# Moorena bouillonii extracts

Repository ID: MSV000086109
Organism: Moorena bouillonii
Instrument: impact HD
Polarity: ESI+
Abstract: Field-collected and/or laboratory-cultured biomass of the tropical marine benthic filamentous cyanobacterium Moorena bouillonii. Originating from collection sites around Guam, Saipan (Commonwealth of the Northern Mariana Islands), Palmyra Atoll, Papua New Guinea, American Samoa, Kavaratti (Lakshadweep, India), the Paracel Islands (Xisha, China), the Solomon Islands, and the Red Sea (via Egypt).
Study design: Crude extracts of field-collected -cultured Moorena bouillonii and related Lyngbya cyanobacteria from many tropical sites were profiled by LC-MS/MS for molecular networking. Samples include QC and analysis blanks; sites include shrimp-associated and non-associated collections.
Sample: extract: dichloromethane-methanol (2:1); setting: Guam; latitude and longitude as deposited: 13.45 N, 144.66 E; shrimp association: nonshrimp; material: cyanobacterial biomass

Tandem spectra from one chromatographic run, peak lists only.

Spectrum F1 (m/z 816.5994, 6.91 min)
mz,intensity
459.292,100
491.282,74
249.120,40
217.127,32
460.293,30
506.306,26
458.282,25
415.299,22
488.296,22
504.291,21
490.310,20
444.270,19
492.287,18
181.051,17
361.227,16
447.292,14
814.581,13
160.051,13
149.058,13
278.124,12
572.425,11
816.599,11
176.084,11
507.309,10
505.294,10
305.198,9
218.135,9
431.297,9
770.592,8
317.235,8
265.115,8
162.067,8
136.013,8
813.778,8
489.299,7
161.058,7

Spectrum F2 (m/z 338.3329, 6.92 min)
mz,intensity
256.249,100
338.332,34
257.250,19
95.056,18
109.073,18
121.075,13
135.094,9
105.041,8
111.052,8
111.091,8
114.064,8
81.037,7
296.323,7
97.035,7
97.071,7
69.039,6
125.071,6
209.173,6
83.055,6
100.048,5
224.110,5
151.126,5
179.047,5
116.082,5
79.023,4
303.294,4
108.064,4
336.175,4
226.201,4

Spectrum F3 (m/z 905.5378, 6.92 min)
mz,intensity
627.235,100
905.537,89
567.215,63
628.236,41
629.233,40
626.230,33
568.219,18
569.213,16
903.570,10
630.236,7
570.216,6
902.601,5
591.258,4
117.046,4
359.020,3
607.249,3
624.255,3
631.234,2
557.391,2
355.064,2
605.241,2
429.256,2
887.579,2
903.736,2
902.449,2
528.095,2
593.251,2
599.244,2
195.082,2
547.273,2
606.243,2
901.567,2
592.265,2
239.081,2
346.187,2
531.232,2

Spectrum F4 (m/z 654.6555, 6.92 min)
mz,intensity
654.655,100
652.563,7
652.639,5
372.354,4
311.285,4
283.251,4
651.593,3
652.465,3
651.467,3
134.072,2
651.652,2
105.041,2
364.387,2
331.314,2
638.600,2
398.364,2
584.565,2
651.518,2
317.292,2
310.337,1
344.326,1
135.083,1
652.380,1
190.142,1
312.290,1
93.041,1
111.087,1
218.143,1
359.208,1
297.265,1
163.091,1
165.106,1
159.094,1
566.563,1
119.060,1
639.602,1

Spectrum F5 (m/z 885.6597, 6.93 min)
mz,intensity
605.452,100
606.455,40
885.658,12
407.285,10
607.458,9
761.568,8
420.342,7
762.571,5
883.417,3
883.649,3
408.291,3
140.119,2
763.577,2
535.408,2
645.488,2
882.585,2
421.341,2
389.272,2
883.740,2
348.281,2
609.273,2
591.263,2
608.267,2
333.230,2
425.298,2
117.046,2
882.684,2
883.540,2
608.455,2
882.643,2
607.257,1
647.498,1
605.350,1
422.362,1
605.254,1

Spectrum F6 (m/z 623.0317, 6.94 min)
mz,intensity
623.032,100
540.005,93
477.986,38
558.016,32
393.964,21
475.990,20
455.983,17
415.966,14
413.971,13
541.006,11
331.945,10
351.952,8
289.932,6
457.980,5
269.924,4
478.985,4
373.957,4
329.948,4
291.927,4
290.917,4
395.961,4
333.940,4
353.948,4
274.920,4
311.938,4

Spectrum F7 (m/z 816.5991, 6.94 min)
mz,intensity
459.290,100
491.281,74
249.119,42
460.295,34
506.306,30
217.128,28
504.291,28
492.286,24
415.301,23
458.284,21
488.294,18
490.310,18
447.289,18
181.052,15
444.267,15
160.052,14
361.227,13
176.085,12
816.594,11
572.428,10
431.295,10
278.123,9
814.583,9
507.309,9
218.133,9
505.295,8
770.591,8
463.284,7
149.059,7
416.307,7
305.195,7
162.067,6
262.129,6
161.058,6
386.260,6
461.296,6

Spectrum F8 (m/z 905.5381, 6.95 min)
mz,intensity
627.237,100
905.537,67
567.215,47
628.235,34
629.236,32
626.229,29
569.211,24
568.217,17
630.241,7
903.602,6
570.215,5
903.552,4
355.061,4
625.267,3
902.632,2
605.239,2
901.589,2
117.042,2
627.432,2
902.568,2
599.247,2
592.263,2
870.548,2
488.294,2
903.490,2
661.298,2
538.248,2
606.241,2
607.267,2
902.475,2
341.014,2
356.063,1
429.265,1
609.419,1
565.248,1
299.053,1

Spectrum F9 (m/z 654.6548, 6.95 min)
mz,intensity
654.655,100
652.637,6
652.566,5
311.288,3
283.250,3
651.585,2
105.042,2
652.482,2
331.315,2
651.457,2
372.358,2
134.071,2
651.517,2
638.592,2
117.042,2
386.375,2
247.213,1
191.149,1
610.431,1
364.390,1
380.381,1
566.557,1
639.607,1
338.330,1
297.265,1
368.341,1
177.139,1
398.352,1
111.089,1
332.322,1
652.411,1
584.572,1
148.089,1
197.062,1
370.335,1
129.049,1

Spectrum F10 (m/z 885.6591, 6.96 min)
mz,intensity
605.452,100
606.456,40
885.658,16
761.569,10
607.459,10
420.344,8
407.285,6
762.569,5
882.639,4
883.421,3
883.641,3
408.289,3
883.694,2
577.420,2
883.556,2
117.042,2
389.276,2
609.269,2
421.341,2
422.356,2
647.492,1
763.573,1
425.280,1
348.283,1
286.154,1
648.504,1
645.487,1
535.408,1
548.311,1
268.142,1
608.265,1
646.489,1
591.259,1
883.817,1
607.252,1

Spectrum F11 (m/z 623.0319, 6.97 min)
mz,intensity
623.031,100
540.004,93
477.986,36
558.016,33
393.965,23
475.991,23
455.983,19
413.972,14
415.967,14
331.945,12
541.007,10
289.933,8
351.952,8
457.980,5
269.925,5
373.958,5
353.948,4
478.984,4
395.961,4
287.937,4
290.916,4
333.939,4
559.017,4
291.927,4

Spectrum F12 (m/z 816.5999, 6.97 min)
mz,intensity
459.291,100
491.282,68
249.119,45
460.296,32
504.290,30
506.305,26
217.127,24
415.301,21
490.309,21
447.291,20
458.283,18
492.286,17
160.051,15
488.296,15
444.268,14
814.580,12
181.052,12
361.228,11
218.133,10
505.295,10
278.124,10
816.598,9
572.425,8
149.060,8
461.298,8
431.296,8
770.596,7
317.234,7
507.308,7
176.084,6
161.058,6
305.196,6
289.191,6
377.210,6
386.260,5
332.211,5

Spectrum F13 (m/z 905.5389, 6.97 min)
mz,intensity
627.237,100
905.538,86
567.215,58
628.239,45
629.234,39
626.233,23
569.213,17
568.220,17
630.238,11
903.594,9
570.220,6
355.061,4
606.244,3
607.255,3
902.631,3
117.043,3
903.496,3
625.278,3
605.239,2
591.258,2
902.557,2
565.248,2
902.506,2
869.553,2
429.084,2
520.243,2
903.748,2
359.025,2
429.274,2
624.263,2
661.309,2
299.051,2
576.270,2
163.051,2
557.387,2
901.569,2

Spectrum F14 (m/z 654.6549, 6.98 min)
mz,intensity
654.655,100
652.638,7
652.561,7
311.281,4
283.250,4
134.073,3
105.042,3
651.506,2
373.363,2
338.328,2
651.449,2
344.327,2
652.472,2
651.670,2
312.286,2
610.439,2
651.579,2
372.353,2
652.411,2
135.094,2
370.321,1
389.277,1
584.578,1
602.619,1
398.354,1
585.578,1
638.602,1
364.383,1
95.056,1
177.107,1
191.147,1
135.078,1

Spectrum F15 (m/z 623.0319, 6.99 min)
mz,intensity
623.032,100
540.004,93
477.986,37
558.016,31
393.964,22
475.990,21
455.983,19
413.971,14
415.966,14
541.007,10
331.945,10
351.953,9
457.979,7
289.933,6
269.925,5
353.947,5
478.984,5
290.915,4
291.927,4
395.960,4
125.966,4
287.937,4
559.017,4
373.957,4

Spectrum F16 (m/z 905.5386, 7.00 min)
mz,intensity
627.237,100
905.537,67
567.215,45
628.239,41
629.235,33
626.230,31
569.212,22
568.215,14
630.238,9
625.264,6
570.219,6
903.559,5
903.638,4
355.064,4
902.643,4
117.042,3
299.045,3
557.386,3
902.530,2
901.688,2
607.254,2
606.240,2
438.357,2
903.434,2
591.260,2
901.597,2
631.240,2
608.261,2
459.296,1
592.266,1
123.015,1
599.234,1
430.089,1
167.034,1
902.465,1
119.060,1

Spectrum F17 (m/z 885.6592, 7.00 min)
mz,intensity
605.451,100
606.456,48
885.660,12
607.460,9
407.286,7
883.631,7
420.342,6
761.564,6
535.404,4
883.417,4
609.276,3
882.654,3
421.350,3
591.260,3
425.298,3
762.573,3
117.044,3
389.265,3
607.258,2
408.290,2
883.718,2
333.233,2
882.586,2
592.265,2
647.507,2
286.151,2
608.261,2
608.467,2
578.425,2
883.537,2
422.357,2
536.422,1
549.389,1
577.421,1
883.497,1
268.140,1

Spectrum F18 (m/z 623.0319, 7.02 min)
mz,intensity
623.031,100
540.004,81
477.986,32
558.015,27
475.989,18
393.965,18
455.984,16
413.971,12
415.966,11
541.006,10
331.945,9
351.952,8
457.979,6
289.931,6
269.925,4
353.947,4
290.915,4

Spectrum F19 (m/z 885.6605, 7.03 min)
mz,intensity
605.452,100
606.455,45
885.657,17
761.569,10
607.457,10
609.270,9
407.287,8
591.267,7
883.627,6
577.418,6
535.409,5
420.340,4
607.258,4
762.568,4
883.440,3
422.358,3
117.043,3
592.270,3
647.509,3
883.700,3
882.664,3
286.160,2
608.257,2
610.270,2
425.303,2
536.413,2
882.501,2
882.574,2
645.483,2
119.059,2
608.471,2
223.077,2
719.533,2
163.053,2
408.290,2
416.133,2

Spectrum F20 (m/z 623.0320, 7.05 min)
mz,intensity
623.031,100
540.004,87
477.986,35
558.015,29
393.964,21
475.991,21
455.983,18
415.967,13
413.971,13
331.943,11
541.006,10
351.953,7
289.932,6
457.979,5
353.947,5
269.924,5
395.961,4
311.938,4
373.956,4
333.941,4
329.948,4
559.018,4

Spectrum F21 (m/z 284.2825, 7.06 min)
mz,intensity
284.283,100
240.254,15
134.073,8
162.071,7
116.080,6
282.267,5
81.039,5
100.084,4
282.210,3
149.076,3

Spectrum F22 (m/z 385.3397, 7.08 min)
mz,intensity
109.037,100
97.035,67
385.340,35
123.054,17
95.056,11
367.329,10
109.074,9
135.093,8
121.075,7
149.110,6
159.094,5
83.017,5
110.041,5
98.038,5
105.042,5
107.058,5
201.146,5
213.147,5
81.038,5
79.022,5
163.091,5
131.058,4
177.109,4
133.075,4
123.092,4
145.079,4
119.061,4
255.197,4
368.328,4
187.130,4
161.111,4
163.127,4
227.163,4
175.127,3
147.095,3
289.273,3

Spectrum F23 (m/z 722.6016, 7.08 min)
mz,intensity
722.602,100
105.042,9
600.527,8
104.034,6
720.588,3
602.524,2
601.529,2
719.654,2
719.731,2
720.656,2
259.097,1
719.552,1
573.285,1
106.046,1
719.475,1
720.744,1
661.339,1
433.208,1
618.536,1
720.487,1
603.528,1
350.373,1
719.429,1
454.319,1
261.099,1
720.442,1
351.374,1
477.355,1

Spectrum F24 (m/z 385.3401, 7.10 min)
mz,intensity
109.037,100
97.035,75
385.339,42
123.054,22
95.055,12
159.094,10
133.076,9
367.328,9
110.041,8
145.078,6
163.090,6
149.111,6
123.090,5
81.038,5
173.113,5
107.058,5
105.041,5
213.147,5
161.111,5
131.060,4
241.182,4
255.198,4
109.072,4
171.093,4
255.106,4
147.095,4
215.160,4
227.164,4
137.070,3
175.129,3
163.127,3
121.074,3
149.075,3
93.040,3
177.143,3
191.125,3

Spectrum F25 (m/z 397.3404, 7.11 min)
mz,intensity
312.316,100
109.037,61
313.319,51
397.341,49
97.035,31
394.397,22
395.342,21
69.036,19
395.401,16
394.338,12
209.060,10
83.054,10
145.077,10
123.056,9
134.072,7
79.022,6
197.059,6
327.257,6
149.109,6
135.089,6
83.017,6
90.062,5
95.053,5
256.250,5
323.255,5
314.324,5
107.058,5
109.074,5
159.096,5
199.129,5
97.072,5
395.271,5
223.080,4
179.089,4
294.309,4
193.062,4

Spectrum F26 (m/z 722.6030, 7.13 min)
mz,intensity
722.603,100
105.042,16
104.034,8
600.527,7
720.587,3
602.531,3
601.533,3
720.661,2
259.099,2
719.646,2
719.714,2
720.506,2
106.045,2
719.578,1
603.529,1
258.088,1
719.502,1
718.726,1
661.337,1
573.283,1
720.456,1
350.369,1
239.065,1
433.212,1
470.318,1
163.055,1
454.340,1
103.027,1
135.092,1
357.059,1

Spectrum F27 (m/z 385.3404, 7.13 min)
mz,intensity
109.037,100
97.035,54
385.339,43
123.055,19
367.328,11
95.055,11
147.093,9
110.041,8
107.059,7
149.111,7
159.095,6
81.038,6
161.110,6
119.060,6
135.094,5
231.156,5
109.074,5
105.043,5
111.090,4
123.093,4
255.195,4
171.097,4
191.121,4
368.335,4
383.301,4
83.054,4
197.055,4
175.131,3
173.112,3
215.164,3
217.145,3
219.192,3
255.104,3
201.147,3
123.018,3
189.147,3

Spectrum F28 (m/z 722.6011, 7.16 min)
mz,intensity
722.602,100
105.042,15
104.033,7
600.525,7
601.532,3
602.524,3
720.597,3
720.666,2
719.673,2
259.100,2
350.369,2
719.725,1
720.535,1
106.045,1
719.583,1
603.530,1
618.538,1
433.211,1
719.522,1
410.395,1
456.334,1
172.111,1
619.538,1
154.021,1
245.080,1
551.322,1
455.325,1
380.378,1
155.031,1
258.091,1
116.079,1
260.102,1

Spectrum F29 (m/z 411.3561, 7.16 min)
mz,intensity
121.038,100
409.341,28
147.057,16
161.075,15
95.055,9
135.093,9
409.217,8
122.041,8
97.072,8
135.055,6
237.094,6
148.064,6
195.079,6
221.103,5
109.037,5
223.076,5
189.107,5
105.042,5
111.087,5
149.075,5
173.077,5
408.353,5
408.411,4
191.161,4
110.076,4
133.076,4

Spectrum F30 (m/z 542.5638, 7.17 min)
mz,intensity
542.564,100
540.469,10
540.417,5
540.537,5
472.478,4
539.416,3
195.080,3
500.440,2
502.457,2
341.201,2
339.184,2
539.215,2
539.497,2
221.101,2
209.061,2
456.398,2
540.322,2
237.098,2
165.113,2
540.286,2
457.365,2
162.071,2
211.078,2
251.113,1
503.476,1
105.043,1
438.350,1
524.367,1

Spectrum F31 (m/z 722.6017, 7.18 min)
mz,intensity
722.602,100
105.041,13
104.033,8
600.525,7
601.533,3
720.582,3
602.526,2
719.700,2
719.650,2
720.496,2
720.642,2
259.100,2
719.545,1
720.686,1
350.370,1
433.209,1
106.046,1
720.740,1
261.095,1
618.539,1
116.079,1
603.534,1
272.106,1
619.546,1
438.388,1
633.308,1

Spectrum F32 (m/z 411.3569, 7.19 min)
mz,intensity
121.039,100
409.340,19
109.073,9
161.075,9
175.092,9
326.331,8
269.177,8
147.060,8
83.054,8
93.044,7
223.085,7
95.056,7
173.078,7
149.108,6
107.058,6
135.058,6
251.108,6
133.073,5
159.095,5
408.336,5
409.215,5
97.035,5
123.092,5
135.089,5
137.036,5

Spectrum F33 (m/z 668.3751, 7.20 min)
mz,intensity
311.285,100
666.652,88
283.252,76
200.090,34
666.586,32
650.554,30
105.042,29
216.085,28
666.529,27
176.087,25
340.080,24
665.477,24
665.524,22
284.255,20
312.286,20
666.467,18
668.379,16
665.631,15
218.101,15
342.081,15
414.364,14
384.074,14
560.313,10
162.071,10
324.015,10
380.379,10
193.104,10
562.300,9
298.015,9
326.009,9
432.380,9
386.065,9
260.150,9
280.017,9
651.554,9
665.397,9

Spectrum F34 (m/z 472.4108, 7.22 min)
mz,intensity
366.365,100
284.283,97
367.369,27
285.285,19
107.022,13
112.084,12
472.410,12
368.375,8
470.381,7
470.357,6
469.448,4
83.056,3
213.994,3
469.395,3
134.074,3
391.330,3
211.988,3

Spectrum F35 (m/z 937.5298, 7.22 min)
mz,intensity
937.529,100
604.269,83
605.270,37
532.245,37
920.521,29
609.227,21
472.223,20
640.245,18
669.247,16
533.243,16
560.276,13
539.188,13
921.521,12
935.632,11
476.297,11
629.226,10
919.529,10
554.211,10
582.235,9
922.528,9
610.234,8
627.236,8
611.229,7
473.228,7
556.204,7
606.275,7
923.531,7
935.705,6
561.276,6
695.270,6
555.212,6
580.219,6
934.695,6
526.208,6
934.571,5
935.504,5

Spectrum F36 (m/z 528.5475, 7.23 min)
mz,intensity
528.548,100
292.290,15
253.140,9
470.248,8
468.245,6
257.999,4
388.315,3
458.466,3
283.252,3
471.252,3
526.443,3
526.530,3
137.032,2
123.014,2
526.403,2
469.246,2
121.075,2
259.999,2
165.045,2
105.043,2
149.108,2
416.312,2
526.492,2
95.054,2
293.287,2
195.082,1
235.132,1
389.319,1
178.070,1
192.082,1
525.400,1
150.934,1
414.400,1

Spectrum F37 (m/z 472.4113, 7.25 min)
mz,intensity
366.366,100
284.282,91
367.370,24
285.286,19
107.022,16
472.405,15
112.086,13
134.071,7
470.378,6
469.446,6
167.973,5
209.061,5
105.042,4
123.014,4
432.171,4
470.451,4
470.339,4
79.023,3
213.986,3
286.293,3
402.149,3
109.074,3
117.046,3

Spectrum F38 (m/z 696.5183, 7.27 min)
mz,intensity
696.519,100
498.352,54
311.285,37
499.354,20
693.626,11
312.287,10
694.511,8
694.626,7
693.518,6
401.293,6
402.299,3
362.334,3
398.304,3
496.334,3
117.044,3
500.367,3
692.615,3
613.591,3
693.365,2
694.391,2
414.369,2
131.061,2
571.228,2
278.124,2
416.356,2
418.362,2
611.277,2
309.266,2
693.413,1
693.446,1
138.031,1
694.351,1

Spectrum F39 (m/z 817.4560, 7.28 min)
mz,intensity
817.457,100
633.309,75
573.285,44
634.312,30
574.290,15
488.295,10
601.278,9
815.606,9
814.583,8
815.665,7
591.258,7
814.647,6
814.537,5
813.766,5
459.213,5
531.239,5
355.058,5
815.436,4
814.752,4
635.311,4
308.139,4
559.237,4
602.287,4
815.481,4
225.028,4
299.051,3
592.265,3
504.289,3
473.235,3
814.438,3
284.998,3
815.791,3
489.303,3
775.408,3
532.239,3
813.658,3

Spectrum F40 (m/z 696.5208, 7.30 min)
mz,intensity
696.519,100
498.353,53
311.284,39
499.357,15
312.287,15
693.630,8
694.639,8
694.567,6
693.529,5
500.355,4
362.335,4
694.497,4
278.125,4
416.356,4
496.337,3
611.276,3
692.626,3
401.294,3
398.292,2
497.339,2
163.053,2
613.599,2
135.092,2
105.042,2
442.209,2
117.042,2
109.070,2
499.292,2
293.189,1
414.367,1
416.311,1
417.325,1
